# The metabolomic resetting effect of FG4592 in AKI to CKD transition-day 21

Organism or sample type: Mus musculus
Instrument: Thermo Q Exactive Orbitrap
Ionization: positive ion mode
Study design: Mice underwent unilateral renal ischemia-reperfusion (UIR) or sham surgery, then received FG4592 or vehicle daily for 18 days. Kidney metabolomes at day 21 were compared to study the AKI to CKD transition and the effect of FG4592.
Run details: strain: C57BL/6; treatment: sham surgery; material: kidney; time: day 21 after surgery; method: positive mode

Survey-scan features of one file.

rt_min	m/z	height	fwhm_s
8.26	98.1	2.5e5	55
8.28	144.1	8.7e5	8
8.28	170.1	5.9e5	6
8.28	151.1	5.5e5	17
8.31	332.9	9.9e5	5
8.31	333.2	5.2e5	6
8.31	84.1	4.0e5	37
8.31	119.1	3.9e5	29
8.33	132.1	3.8e6	18
8.33	200.0	1.3e6	6
8.33	146.1	6.5e5	28
8.33	114.1	5.1e5	22
8.33	192.1	3.4e5	6
8.33	141.1	3.3e5	11
8.36	280.2	3.4e6	34
8.36	144.1	1.0e6	6
8.36	224.1	7.8e5	14
8.36	129.1	5.9e5	9
8.36	157.0	3.7e5	6
8.36	234.1	3.7e5	8
8.36	187.1	2.8e5	25
8.36	185.1	2.7e5	46
8.39	194.1	3.0e6	5
8.39	195.1	3.3e5	6
8.39	169.1	2.6e5	23
8.41	205.1	2.0e6	9
8.41	144.1	1.1e6	44
8.41	120.1	6.0e5	28
8.41	245.2	3.2e5	6
8.41	187.1	3.0e5	9
8.44	211.1	4.7e5	9
8.44	110.5	3.8e5	11
8.46	128.1	1.1e6	20
8.46	129.1	5.9e5	6
8.46	107.1	5.1e5	12
8.46	129.1	3.1e5	9
8.46	141.1	2.9e5	17
8.49	157.0	3.2e5	8
8.49	90.5	3.1e5	23
8.51	608.4	1.3e6	6
8.51	199.2	9.1e5	42
8.51	114.1	7.8e5	26
8.51	138.1	3.6e5	6
8.51	237.2	3.1e5	29
8.54	194.1	8.2e5	14
8.54	158.1	4.8e5	41
8.54	263.1	3.9e5	8
8.54	206.1	2.8e5	8
8.56	357.2	2.5e6	6
8.56	713.4	1.3e6	6
8.56	348.2	1.0e6	6
8.56	112.0	3.9e5	26
8.59	158.1	7.3e5	58
8.59	204.1	5.9e5	5
8.59	181.1	2.7e5	8
8.59	498.3	2.7e5	9
8.59	359.2	2.6e5	11
8.62	183.0	9.9e5	6
8.62	187.1	3.0e5	14
8.64	200.0	1.2e6	6
8.64	132.1	4.5e5	6
8.64	128.1	3.2e5	12
8.64	154.1	2.3e5	24
8.67	316.2	4.3e6	6
8.67	166.1	1.1e6	21
8.67	136.1	1.1e6	29
8.67	194.1	8.0e5	7
8.67	107.1	4.9e5	12
8.67	191.1	3.0e5	9
8.67	141.1	3.0e5	14
8.67	100.1	2.7e5	41
8.69	132.1	3.8e6	18
8.69	204.1	2.3e6	4
8.69	171.1	2.2e6	24
8.69	101.1	2.1e6	258
8.69	102.1	2.0e6	9
8.69	301.1	1.1e6	154
8.69	151.1	5.6e5	30
8.69	139.0	3.6e5	53
8.69	110.5	3.4e5	18
8.69	260.2	3.2e5	7
8.69	128.1	2.6e5	15
8.72	205.1	2.2e6	32
8.72	128.1	1.1e6	40
8.72	146.1	4.3e5	86
8.74	200.0	1.2e6	6
8.74	295.2	9.5e5	6
8.74	244.1	8.8e5	6
8.74	144.1	8.6e5	17
8.74	172.1	5.4e5	9
8.74	186.1	5.2e5	8
8.74	211.1	2.9e5	40
8.74	169.1	2.8e5	17
8.74	151.1	2.8e5	8
8.74	221.2	2.4e5	15
8.77	155.0	3.3e6	8
8.77	129.1	6.9e5	12
8.77	171.1	5.4e5	69
8.77	174.1	3.2e5	8
8.77	705.2	2.7e5	15
8.77	217.2	2.6e5	11
8.77	154.1	2.4e5	11
8.77	117.1	2.3e5	35
8.79	132.1	3.6e6	9
8.79	199.1	2.2e6	5
8.79	113.0	1.4e6	23
8.79	233.1	1.3e6	6
8.79	144.1	1.2e6	12
8.79	172.1	1.1e6	8
8.79	187.1	2.7e5	12
8.82	199.2	9.7e5	34
8.82	111.1	8.9e5	8
8.82	705.2	3.0e5	29
8.82	91.1	2.7e5	6
8.82	181.1	2.6e5	12
8.84	132.1	3.6e6	8
8.84	198.1	3.0e6	4
8.84	172.1	7.8e5	6
8.84	769.0	3.2e5	8
8.87	143.1	4.9e5	6
8.87	84.1	3.8e5	37
8.87	187.1	2.5e5	9
8.87	155.1	2.4e5	47
8.89	224.1	6.6e5	8
8.89	112.0	4.2e5	26
8.89	139.1	3.0e5	4
8.89	237.2	2.8e5	53
8.92	114.1	5.4e5	23
8.92	110.5	3.6e5	6
8.95	171.1	2.1e6	6
8.95	194.1	7.1e5	15
8.95	814.4	3.3e5	5
8.95	152.1	2.7e5	6
8.97	204.1	3.8e6	6
8.97	224.1	1.0e6	26
8.97	111.1	8.8e5	18
8.97	208.1	3.5e5	8
8.97	185.1	2.7e5	17
8.97	182.1	2.3e5	21
9.00	200.0	1.1e6	6
9.00	223.1	4.8e5	109
9.00	110.5	3.5e5	8
9.00	169.1	2.5e5	14
9.00	152.1	2.5e5	38
9.02	430.2	4.5e6	4
9.02	113.0	1.4e6	24
9.02	151.1	5.5e5	26
9.02	814.3	3.1e5	15
9.02	125.1	2.8e5	52
9.02	197.1	2.7e5	44
9.02	133.1	2.5e5	17
9.05	205.1	2.1e6	7
9.05	420.2	1.3e6	9
9.05	230.1	1.0e6	9
9.05	194.1	7.4e5	15
9.07	130.2	3.4e6	6
9.07	119.1	3.8e5	44
9.07	746.3	3.2e5	21
9.10	132.1	3.5e6	15
9.10	171.1	2.3e6	23
9.10	171.1	4.9e5	9
9.10	132.1	4.4e5	23
9.10	814.2	3.1e5	15
9.10	220.1	2.5e5	6
9.10	830.3	2.4e5	12
9.10	754.9	2.4e5	7
9.12	238.1	1.4e6	5
9.12	120.1	7.4e5	109
9.12	151.1	5.6e5	14
9.12	158.1	5.2e5	53
9.12	192.1	3.0e5	8
9.12	830.6	2.4e5	20
9.12	755.2	2.4e5	15
9.12	154.1	2.4e5	15
9.12	127.1	2.3e5	11
9.15	146.1	4.2e5	36
9.15	141.1	3.2e5	26
9.15	275.2	2.9e5	8
9.17	114.1	9.9e5	24
9.17	144.1	8.5e5	6
9.17	110.5	3.9e5	12
9.17	187.1	3.1e5	15
9.17	133.1	2.4e5	6
9.20	259.2	6.5e5	5
9.20	84.1	4.0e5	14
9.20	746.4	3.2e5	26
9.23	222.1	6.8e5	6
9.23	193.0	6.1e5	116
9.23	112.0	4.8e5	15
9.23	186.1	4.6e5	6
9.23	140.1	4.3e5	142
9.23	90.5	3.1e5	47
9.23	746.5	2.4e5	35
9.25	102.0	9.9e5	239
9.25	128.1	9.7e5	14
9.25	367.2	6.6e5	6
9.25	349.2	5.5e5	6
9.25	169.1	2.9e5	37
9.28	205.1	2.3e6	24
9.28	178.0	2.4e5	9
9.30	129.1	5.4e5	6
9.33	128.1	1.1e6	6
9.33	224.1	6.8e5	17
9.33	191.1	2.9e5	53
9.35	205.1	2.1e6	8
9.35	102.1	2.0e6	38
9.35	144.1	1.3e6	21
9.35	114.1	1.1e6	15
9.35	171.1	6.5e5	21
9.35	151.1	5.5e5	15
9.35	167.0	5.0e5	249
9.35	110.5	4.1e5	9
9.35	187.1	3.3e5	9
9.35	299.1	3.1e5	8
9.35	135.1	2.9e5	15
9.35	228.0	2.8e5	262
9.38	136.1	1.2e6	36
9.38	144.1	9.1e5	36
9.38	194.1	8.2e5	21
9.38	114.1	4.5e5	15
9.38	157.0	4.4e5	9
9.38	141.1	3.8e5	11
9.38	131.1	3.2e5	8
9.38	140.0	2.9e5	17
9.38	185.1	2.9e5	33
9.38	154.0	2.5e5	20
9.40	205.1	2.1e6	5
9.40	109.1	8.8e5	6
9.40	146.1	4.7e5	35
9.40	127.1	3.1e5	8
9.43	111.1	9.1e5	18
9.43	119.1	3.3e5	41
9.43	187.1	2.9e5	11
9.43	200.1	2.7e5	7
9.43	188.1	2.5e5	20
9.45	123.1	1.2e6	21
9.45	130.1	6.6e5	12
9.45	112.0	4.6e5	18
9.45	141.1	3.4e5	10
9.45	172.2	2.4e5	18
9.48	226.2	4.8e5	4
9.48	110.5	4.6e5	6
9.48	129.1	4.1e5	156
9.48	321.1	2.9e5	6
9.48	121.0	2.9e5	12
9.50	165.1	3.8e6	7
9.50	217.2	4.3e5	17
9.50	138.1	3.9e5	18
9.50	141.1	3.1e5	6
9.50	226.1	2.7e5	7
9.53	238.1	6.0e5	5
9.55	155.0	4.3e6	53
9.55	111.1	1.0e6	11
9.55	187.1	3.4e5	11
9.58	406.2	4.8e5	5
9.58	186.1	2.7e5	9
9.60	200.0	1.3e6	8
9.60	132.1	5.7e5	10
9.60	141.1	3.4e5	10
9.60	136.1	2.9e5	10
9.60	746.4	2.4e5	15
9.63	171.1	2.3e6	21
9.63	114.1	1.4e6	14
9.63	107.1	5.6e5	30
9.63	190.1	3.8e5	9
9.63	140.0	3.8e5	8
9.63	90.5	3.2e5	73
9.65	132.1	3.2e6	7
9.65	190.1	2.7e6	7
9.65	137.0	2.2e6	6
9.65	128.1	1.1e6	30
9.65	392.3	2.4e5	103
9.68	206.1	2.8e6	6
9.68	126.1	8.0e5	180
9.68	207.1	3.9e5	7
9.68	154.0	2.9e5	42
9.70	174.2	1.5e6	6
9.70	104.1	1.5e6	193
9.70	113.0	1.4e6	13
9.70	111.1	9.4e5	6
9.70	197.1	5.5e5	7
9.70	89.5	4.4e5	109
9.70	221.2	3.2e5	18
9.70	169.1	2.9e5	12
9.70	125.1	2.9e5	7
9.70	187.1	2.6e5	12
9.70	117.1	2.5e5	27
9.72	199.2	1.1e6	16
9.72	224.1	6.6e5	18
9.72	114.1	5.2e5	45
9.75	280.2	3.5e6	77
9.75	205.1	2.4e6	48
9.75	237.2	2.7e5	27
9.78	171.1	2.2e6	9
9.78	197.1	5.1e5	12
9.78	138.1	4.0e5	11
9.78	191.1	3.2e5	8
9.80	262.2	1.6e6	12
9.80	151.1	5.6e5	6
9.80	119.1	3.4e5	28
9.80	141.1	3.4e5	8
9.80	98.1	3.2e5	101
9.80	185.1	2.7e5	19
9.80	211.1	2.4e5	39
9.83	166.1	1.2e6	44
9.83	238.1	6.5e5	6
9.83	130.1	6.3e5	15
9.83	232.2	5.9e5	6
9.83	107.1	4.9e5	7
9.83	157.0	4.6e5	6
9.83	174.1	3.3e5	65
9.83	200.1	2.8e5	8
9.83	163.1	2.7e5	14
9.85	263.2	4.8e6	6
9.85	280.2	3.6e6	33
9.85	144.1	1.1e6	6
9.85	385.2	1.0e6	6
9.85	179.1	7.6e5	9
9.85	367.2	7.1e5	7
9.85	284.2	5.0e5	5
9.85	349.2	4.4e5	6
9.85	407.2	3.8e5	4
9.88	236.2	2.0e6	4
9.88	136.1	1.1e6	6
9.88	179.1	3.7e5	6
9.90	130.1	7.4e5	95
9.90	158.1	5.6e5	21
9.90	156.1	5.1e5	31
9.90	119.1	3.2e5	27
9.90	169.1	3.0e5	20
9.90	174.1	3.0e5	9
9.90	100.1	2.7e5	6
9.90	133.1	2.5e5	15
9.93	154.0	5.9e5	6
9.93	244.1	4.3e5	9
9.95	287.6	1.3e6	6
9.95	288.1	4.2e5	9
9.95	152.1	2.7e5	81
9.98	114.1	1.6e6	21
9.98	200.0	1.2e6	9
9.98	304.1	5.3e5	6
9.98	141.1	4.1e5	12
9.98	125.1	2.9e5	46
9.98	150.1	2.8e5	8
10.00	107.1	5.6e5	28
10.00	206.1	2.9e5	6
10.00	133.1	2.6e5	11
10.00	167.1	2.5e5	25
10.03	111.1	1.0e6	11
10.05	166.1	1.1e6	13
10.05	144.1	1.1e6	6
10.05	194.1	8.5e5	46
10.05	144.1	7.8e5	7
10.05	158.1	5.0e5	55
10.05	128.1	3.7e5	6
10.05	374.2	2.5e5	8
10.05	133.0	2.5e5	15
10.08	171.1	2.4e6	11
10.08	114.1	1.6e6	8
10.08	331.2	1.5e6	6
10.08	128.1	1.2e6	23
10.08	136.1	1.2e6	6
10.08	218.1	6.8e5	7
10.08	350.3	6.6e5	4
10.08	139.0	3.3e5	67
10.08	187.1	3.3e5	11
10.08	169.1	2.5e5	16
10.10	199.2	1.2e6	22
10.10	200.0	1.1e6	6
10.10	151.1	5.9e5	30
10.10	185.1	2.6e5	24
10.13	300.3	1.8e6	12
10.13	166.1	1.1e6	11
10.13	300.8	6.6e5	12
10.13	244.2	4.6e5	12
10.13	599.5	2.9e5	12
10.13	214.2	2.5e5	14
10.15	200.5	7.9e5	11
10.15	132.1	4.6e5	12
10.15	131.1	4.5e5	6
10.15	200.9	3.2e5	12
10.18	144.1	1.2e6	6
10.18	171.1	6.7e5	12
10.18	144.1	6.4e5	11
10.20	129.1	9.8e5	56
10.20	128.1	9.4e5	12
10.23	200.0	1.0e6	6
10.23	122.5	5.3e5	113
10.23	141.1	4.2e5	14
10.23	130.5	2.8e5	6
10.23	186.2	2.7e5	4
10.25	132.1	3.1e6	15
10.25	101.1	5.7e5	9
10.25	197.1	2.3e5	34
10.28	169.1	2.5e5	13
10.28	154.0	2.3e5	27
10.30	114.1	1.8e6	36
10.30	200.0	1.2e6	9
10.30	224.1	6.0e5	18
10.30	183.1	5.7e5	7
